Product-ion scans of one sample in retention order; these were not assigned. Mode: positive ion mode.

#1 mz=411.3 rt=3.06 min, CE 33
394.4 16
393.4 71
392.7 8
368.5 10
367.5 22
366.5 35
356.3 11
355.2 100
351.3 12
328.3 10
327.3 42
322.1 10
321.2 8
291.4 7
249.2 65
231.1 13
202.9 73
201.1 33

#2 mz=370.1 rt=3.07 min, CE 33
352.9 41
352.2 7
335.3 100
327.6 3
177.1 17
159.1 3

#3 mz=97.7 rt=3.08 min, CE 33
97.9 100
68.9 3

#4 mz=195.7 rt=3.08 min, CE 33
182.0 3
179.1 2
178.1 7
177.1 6
163.9 100
162.9 10

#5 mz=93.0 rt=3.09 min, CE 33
92.9 100
75.0 3
73.9 1
61.0 3

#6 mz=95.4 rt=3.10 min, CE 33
67.9 87
67.0 100

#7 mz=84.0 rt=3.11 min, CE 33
83.9 100
83.1 6

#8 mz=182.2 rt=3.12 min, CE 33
182.1 4
165.1 7
164.0 9
163.0 9
162.0 4
161.0 2
153.0 2
149.9 12
148.9 10
136.0 5
135.1 42
134.0 100
133.0 51
101.0 3
99.9 86
83.0 5

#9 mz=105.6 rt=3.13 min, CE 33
105.9 100
89.0 2
87.9 7
86.9 3
72.9 2
59.9 4

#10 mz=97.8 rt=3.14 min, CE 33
98.0 100
95.0 1
70.0 2
68.7 2
54.9 2

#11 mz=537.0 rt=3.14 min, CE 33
521.3 4
520.1 10
519.2 100
505.3 6
504.3 6
503.2 9
455.6 4
422.5 5
375.1 60
357.2 14
343.1 47
327.3 3
305.4 6
304.3 4
301.3 4
298.9 4
287.2 3
281.2 11

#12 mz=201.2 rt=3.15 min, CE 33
184.1 100
183.1 2
71.8 2

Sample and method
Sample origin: Nicotiana tabacum
Sample: strain: White Burley; material: leaf; method: LC-MS positive ion mode, Thermo LTQ
Project: M-CMV infected Nicotiana tabacum
